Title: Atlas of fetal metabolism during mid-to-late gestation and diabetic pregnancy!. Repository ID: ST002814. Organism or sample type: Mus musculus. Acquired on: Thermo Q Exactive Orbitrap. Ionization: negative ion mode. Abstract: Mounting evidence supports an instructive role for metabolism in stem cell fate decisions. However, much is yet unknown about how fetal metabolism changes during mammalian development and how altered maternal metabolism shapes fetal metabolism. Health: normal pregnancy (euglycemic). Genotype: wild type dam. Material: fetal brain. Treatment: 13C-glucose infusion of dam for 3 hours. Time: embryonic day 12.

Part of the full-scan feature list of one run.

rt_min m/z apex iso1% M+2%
11.28 196.9277 2.9e4 - -
11.28 149.9853 2.7e4 - -
11.34 158.9427 7.9e4 - -
11.34 159.8927 2.8e4 - -
11.34 156.8935 2.8e4 - -
11.34 305.0470 2.7e4 - -
11.34 161.8927 2.1e4 - -
11.34 158.8917 1.9e4 - -
11.34 197.0083 1.3e4 - -
11.40 240.8700 2.2e5 - -
11.40 238.8693 1.5e5 - -
11.40 237.8704 1.4e5 - -
11.40 234.8713 1.3e5 - -
11.40 239.8706 8.7e4 - -
11.40 242.8720 8.3e4 - -
11.40 236.8696 7.6e4 - -
11.40 162.8921 5.1e4 - -
11.40 224.9148 4.9e4 - -
11.40 318.8473 3.8e4 - -
11.40 160.8913 3.8e4 - -
11.40 316.8466 3.3e4 - -
11.40 184.9875 3.0e4 - -
11.40 315.8477 2.4e4 - -
11.40 312.8485 2.1e4 - -
11.40 286.0125 2.1e4 - -
11.40 164.8942 2.0e4 - -
11.40 317.8475 1.9e4 - -
11.40 320.8496 1.9e4 - -
11.40 296.0076 1.8e4 - -
11.40 314.8468 1.7e4 - -
11.40 236.9207 1.7e4 - -
11.40 208.9338 1.7e4 - -
11.40 260.8917 1.5e4 - -
11.46 302.0511 3.2e4 - -
11.46 411.0887 2.6e4 - -
11.46 168.9899 2.2e4 - -
11.46 297.1522 1.3e4 - -
11.46 162.9594 1.2e4 - -
11.52 218.0297 2.3e5 25 25
11.52 582.0357 6.1e4 39 -
11.52 156.0038 2.6e4 - -
11.52 360.9700 2.4e4 - -
11.52 622.9903 2.3e4 - -
11.52 113.0229 1.9e4 - -
11.52 174.9166 1.4e4 - -
11.57 183.0292 1.1e5 - -
11.57 85.0281 8.5e4 - -
11.57 585.0457 6.2e4 20 -
11.57 601.0084 4.9e4 30 -
11.57 174.0394 3.2e4 - -
11.57 289.0094 3.1e4 - -
11.57 497.0643 2.6e4 - -
11.57 584.0418 2.2e4 - -
11.57 187.1192 2.1e4 - -
11.57 182.9279 2.0e4 - -
11.64 182.9738 5.9e4 - -
11.64 252.9237 3.8e4 - -
11.64 234.9128 1.6e4 - -
11.64 526.9984 1.4e4 - -
11.69 543.9498 2.1e5 34 16
11.69 271.4723 1.0e5 26 -
11.69 233.0295 9.9e4 - -
11.69 145.0128 4.7e4 - -
11.69 234.0328 3.5e4 - -
11.69 235.0363 3.4e4 - -
11.69 565.9301 3.3e4 28 -
11.69 236.0395 3.1e4 - -
11.69 196.8940 2.5e4 - -
11.69 403.5571 2.4e4 47 -
11.69 200.9409 1.4e4 - -
11.75 159.1126 4.5e4 - -
11.75 244.9051 2.2e4 - -
11.75 279.0721 1.5e4 - -
11.75 559.9282 1.4e4 - -
11.81 171.0287 1.1e5 - -
11.81 182.9871 6.7e4 - -
11.81 173.0354 5.0e4 - -
11.81 172.0319 3.4e4 - -
11.81 127.0387 2.4e4 - -
11.81 808.1217 2.3e4 44 -
11.81 94.9692 1.9e4 - -
11.81 264.9077 1.8e4 - -
11.87 316.8894 2.6e4 - -
11.87 116.9131 2.3e4 - -
11.87 99.9242 2.3e4 - -
11.87 270.8879 2.1e4 - -
11.87 194.8951 1.8e4 - -
11.87 140.9814 1.8e4 - -
11.87 313.9303 1.6e4 - -
11.87 214.9386 1.4e4 - -
11.87 142.9618 1.2e4 - -
11.87 278.9199 1.2e4 - -
11.93 94.9916 1.1e5 - -
11.93 116.8935 3.1e4 - -
11.93 184.8954 2.9e4 - -
11.93 204.0140 2.6e4 - -
11.93 194.8328 2.5e4 - -
11.93 194.9789 2.1e4 - -
11.93 94.9554 2.0e4 - -
11.93 485.1974 1.8e4 - -
11.93 194.9509 1.6e4 - -
11.93 116.9308 1.5e4 - -
11.93 194.9119 1.5e4 - -
11.93 300.9024 1.4e4 - -
11.98 323.1451 1.3e5 13 -
11.98 114.9327 1.1e5 - -
11.98 273.8826 9.9e4 - -
11.98 182.9379 7.0e4 - -
11.98 274.8800 4.4e4 - -
11.98 176.9410 3.3e4 - -
11.98 116.9419 2.4e4 - -
11.98 345.1270 2.3e4 - -
11.98 116.9229 2.0e4 - -
11.98 158.9747 1.5e4 - -
11.98 280.9031 1.3e4 - -
11.98 258.8910 1.3e4 - -
12.04 122.9662 1.7e5 - -
12.04 192.9103 1.5e5 - -
12.04 196.9023 1.2e5 - -
12.04 156.9418 9.9e4 - -
12.04 350.8596 7.1e4 24 13
12.04 143.9142 6.5e4 - -
12.04 206.0457 6.3e4 - -
12.04 298.9128 5.1e4 21 -
12.04 204.9121 4.9e4 - -
12.04 180.9569 4.9e4 - -
12.04 182.9302 4.2e4 - -
12.04 134.9717 3.1e4 - -
12.04 320.8947 2.7e4 - -
12.04 192.9183 2.6e4 - -
12.04 95.0044 2.3e4 - -
12.04 138.9091 2.2e4 - -
12.04 312.0106 2.1e4 - -
12.04 368.8702 2.1e4 - -
12.04 176.8942 2.0e4 - -
12.04 94.9694 2.0e4 - -
12.04 268.0705 1.6e4 - -
12.10 188.9382 1.2e5 - -
12.10 118.9255 7.2e4 - -
12.10 228.9310 5.8e4 - -
12.10 222.9142 5.3e4 - -
12.10 206.9489 4.6e4 - -
12.10 220.9353 3.8e4 - -
12.10 216.8528 3.4e4 - -
12.10 246.9291 3.0e4 - -
12.10 194.9389 2.9e4 - -
12.10 116.9406 2.8e4 - -
12.10 290.0286 2.3e4 - -
12.10 194.9339 2.2e4 - -
12.10 683.1270 2.2e4 - -
12.10 116.9315 1.8e4 - -
12.10 294.9033 1.8e4 - -
12.10 194.8973 1.8e4 - -
12.10 310.9014 1.7e4 - -
12.10 116.9237 1.7e4 - -
12.10 184.9368 1.7e4 - -
12.10 156.9198 1.7e4 - -
12.10 272.0181 1.6e4 - -
12.10 162.9593 1.6e4 - -
12.10 234.9316 1.3e4 - -
12.16 140.9642 7.8e4 - -
12.16 290.8932 6.6e4 22 22
12.16 314.8855 3.1e4 - -
12.16 116.9607 3.0e4 - -
12.16 183.9877 1.8e4 - -
12.16 297.9165 1.5e4 - -
12.16 233.9235 1.5e4 - -
12.21 94.9916 1.3e5 - -
12.21 154.9460 1.1e5 - -
12.21 232.9238 1.0e5 - -
12.21 184.9667 8.7e4 - -
12.21 173.9564 8.5e4 11 -
12.21 235.9528 7.0e4 - -
12.21 210.0034 3.0e4 - -
12.21 194.9759 2.6e4 - -
12.21 112.0026 2.5e4 - -
12.21 184.9304 1.7e4 - -
12.27 174.9535 6.5e4 - -
12.27 258.9204 5.4e4 - -
12.27 241.0854 3.7e4 - -
12.27 285.0374 3.6e4 - -
12.27 309.0522 3.1e4 - -
12.27 343.0625 2.4e4 - -
12.27 237.0908 1.4e4 - -
12.27 188.0918 1.3e4 - -
12.27 122.0234 1.2e4 - -
12.32 185.0895 1.6e5 - -
12.32 209.0081 1.3e5 10 -
12.32 313.1850 1.3e5 - -
12.32 265.0565 1.3e5 - -
12.32 170.9957 1.3e5 - -
12.32 182.8966 1.2e5 - -
12.32 203.0876 8.0e4 - -
12.32 115.9193 7.2e4 - -
12.32 229.0796 7.1e4 - -
12.32 245.0228 6.1e4 - -
12.32 219.0654 6.0e4 - -
12.32 251.0617 4.7e4 - -
12.32 291.0545 4.7e4 - -
12.32 287.0384 3.7e4 - -
12.32 331.1830 3.5e4 - -
12.32 269.0726 3.3e4 - -
12.32 243.0805 3.0e4 - -
12.32 381.2022 2.0e4 - -
12.32 334.1414 2.0e4 - -
12.32 269.0601 1.9e4 - -
12.32 233.1021 1.9e4 - -
12.32 243.0744 1.8e4 - -
12.32 156.0654 1.7e4 - -
12.32 265.0446 1.6e4 - -
12.32 170.0810 1.6e4 - -
12.32 226.1077 1.6e4 - -
12.32 212.0878 1.5e4 - -
12.38 110.0228 6.8e4 - -
12.38 483.9842 2.9e4 - -
12.38 238.1077 2.7e4 - -
12.38 575.1124 2.3e4 - -
12.38 457.0187 2.3e4 - -
12.38 145.1159 2.1e4 - -
12.38 145.1427 1.8e4 - -
12.38 351.1824 1.6e4 - -
12.38 347.1604 1.6e4 - -
12.38 361.1496 1.5e4 - -
12.38 245.0536 1.3e4 - -
12.43 440.0200 1.2e5 12 -
12.43 320.2085 1.0e5 - -
12.43 462.0034 6.4e4 - -
12.43 490.1237 5.2e4 - -
12.43 510.1311 3.7e4 - -
12.43 223.0870 3.6e4 - -
12.43 504.1135 3.4e4 - -
12.43 532.1132 3.2e4 - -
12.43 225.9984 2.5e4 - -
12.43 184.9516 2.5e4 - -
12.43 345.0595 2.0e4 - -
12.43 191.0096 1.5e4 - -
12.43 240.1427 1.4e4 - -
12.48 128.5259 2.1e5 - -
12.48 418.0385 1.8e5 12 -
12.48 111.0073 1.8e5 14 -
12.48 110.0231 1.7e5 - -
12.48 146.0444 1.7e5 - -
12.48 194.0287 1.6e5 - -
12.48 685.0956 1.5e5 30 -
12.48 502.0118 1.3e5 25 -
12.48 324.0748 1.2e5 - -
12.48 358.0174 1.0e5 14 -
12.48 172.0602 8.6e4 - -
12.48 80.0155 8.3e4 - -
12.48 137.5312 8.2e4 - -
12.48 423.0381 6.6e4 - -
12.48 284.0403 5.8e4 - -
12.48 196.0602 5.8e4 - -
12.48 679.0812 5.7e4 - -
12.48 488.1355 5.7e4 38 -
12.48 173.0078 5.3e4 - -
12.48 195.0323 4.7e4 - -
12.48 701.0629 4.6e4 - -
12.48 325.0785 4.5e4 - -
12.48 461.9877 4.1e4 31 -
12.48 501.0161 3.6e4 - -
12.48 346.0577 3.5e4 - -
12.48 526.0942 3.3e4 - -
12.48 184.9326 3.1e4 - -
12.48 446.0170 2.8e4 - -
12.48 306.0640 2.2e4 - -
12.48 86.0230 2.1e4 - -
12.48 535.9941 2.1e4 - -
12.48 729.0547 1.9e4 - -
12.48 188.9931 1.8e4 - -
12.48 745.0259 1.6e4 - -
12.48 128.0703 1.4e4 - -
12.54 319.9091 2.4e5 - -
12.54 531.1484 8.0e4 20 -
12.54 342.0315 7.6e4 24 -
12.54 440.0069 5.6e4 30 -
12.54 358.0080 5.3e4 - -
12.54 553.1317 4.7e4 - -
12.54 380.0278 4.3e4 - -
12.54 380.0002 4.0e4 - -
12.54 302.0653 3.7e4 - -
12.54 510.1147 3.4e4 - -
12.54 523.9937 3.4e4 - -
12.54 723.0446 3.3e4 - -
12.54 150.5209 3.2e4 - -
12.54 129.0276 2.8e4 - -
12.54 362.0298 2.5e4 - -
12.54 398.0381 2.5e4 - -
12.54 365.0142 2.2e4 - -
12.54 152.0703 1.7e4 - -
12.54 441.9681 1.6e4 - -
12.54 221.1813 1.6e4 - -
12.54 104.9986 1.6e4 - -
12.54 236.1729 1.3e4 - -
12.54 185.1536 1.3e4 - -
12.59 320.0040 9.0e4 - -
12.59 386.0071 5.8e4 - -
12.59 364.0129 4.8e4 - -
12.59 184.8928 4.3e4 - -
12.59 182.9297 3.5e4 - -
12.59 184.9515 3.1e4 - -
12.59 246.9609 2.7e4 - -
12.59 379.9888 2.1e4 - -
12.59 306.1660 2.0e4 - -
12.59 360.0418 1.3e4 - -
12.59 156.1016 1.3e4 - -
12.65 182.9904 9.2e4 - -
12.65 319.9932 4.4e4 - -
12.65 184.9877 3.1e4 - -
12.65 557.9763 1.7e4 - -
12.65 194.9771 1.4e4 - -
12.71 350.8595 3.3e4 - -
12.71 385.9948 1.4e4 - -
12.71 297.1523 1.4e4 - -
12.71 94.9822 1.3e4 - -
12.71 194.9342 1.3e4 - -
12.71 270.8879 1.3e4 - -
12.71 116.9409 1.3e4 - -
12.76 319.0626 1.3e5 - -
12.76 183.0276 1.1e5 - -
12.76 276.9314 4.7e4 - -
12.76 241.0853 1.5e4 - -
12.81 198.9532 7.4e4 - -
12.81 336.8976 3.8e4 - -
12.81 182.9467 2.5e4 - -
12.81 112.9359 2.4e4 - -
12.81 494.1725 2.3e4 - -
12.81 516.1556 2.3e4 - -
12.81 182.9820 2.0e4 - -
12.81 178.9021 1.7e4 - -
12.81 116.9609 1.4e4 - -
12.86 94.9915 1.6e5 - -
12.86 341.1908 4.7e4 - -
12.86 182.9966 2.6e4 - -
12.86 173.1268 1.7e4 - -
12.92 182.9357 8.3e4 - -
12.92 295.0418 2.2e4 - -
12.92 173.1094 2.1e4 - -
12.97 369.1969 1.8e5 14 -
12.97 235.0780 1.2e5 8 -
12.97 347.2151 1.1e5 15 -
12.97 293.0626 8.0e4 - -
12.97 271.0808 7.0e4 - -
12.97 257.0861 6.8e4 - -
12.97 182.9872 6.7e4 - -
12.97 174.1007 5.9e4 - -
12.97 182.9924 4.9e4 - -
12.97 211.0591 3.3e4 - -
12.97 362.1469 3.2e4 - -
12.97 521.3262 3.2e4 - -
12.97 319.0480 2.4e4 - -
12.97 170.1002 2.2e4 - -
12.97 445.1920 1.8e4 - -
12.97 155.9456 1.6e4 - -
12.97 391.1664 1.4e4 - -
12.97 172.8966 1.3e4 - -
12.97 455.0136 1.3e4 - -
13.03 279.0680 8.1e4 - -
13.03 178.0586 6.5e4 - -
13.03 384.1913 6.0e4 16 -
13.03 213.0834 5.8e4 - -
13.03 229.0610 5.3e4 - -
13.03 391.1789 4.9e4 - -
13.03 253.0760 4.4e4 - -
13.03 315.0442 3.6e4 - -
13.03 343.0623 3.4e4 - -
13.03 173.1649 3.3e4 - -
13.03 156.0765 3.0e4 - -
13.03 335.0254 2.3e4 - -
13.03 251.0934 2.1e4 - -
13.03 293.1753 2.1e4 - -
13.03 373.0651 1.7e4 - -
13.03 467.1738 1.6e4 - -
13.03 317.0235 1.5e4 - -
13.03 475.1617 1.5e4 - -
13.03 234.9206 1.5e4 - -
13.03 251.0521 1.4e4 - -
13.03 329.0708 1.3e4 - -
13.08 232.9239 1.5e5 - -
13.08 154.9460 1.5e5 - -
13.08 173.9563 1.3e5 15 -
13.08 174.9536 8.5e4 - -
13.08 301.0499 6.8e4 - -
13.08 295.0328 3.5e4 - -
13.08 233.9234 2.2e4 - -
13.08 138.9862 1.9e4 - -
13.08 341.0422 1.6e4 - -
13.08 407.0477 1.6e4 - -
13.08 485.0248 1.5e4 - -
13.14 182.8956 8.3e4 - -
13.14 173.1628 3.7e4 - -
13.14 173.0173 1.5e4 - -
13.19 317.8732 2.0e4 - -
13.19 173.0444 2.0e4 - -
13.36 182.8980 1.1e5 - -
13.36 298.9128 5.0e4 19 -
13.36 257.9240 1.4e4 - -
13.42 197.9567 2.0e4 - -
13.42 236.9206 1.2e4 - -
13.47 449.1037 1.3e5 19 -
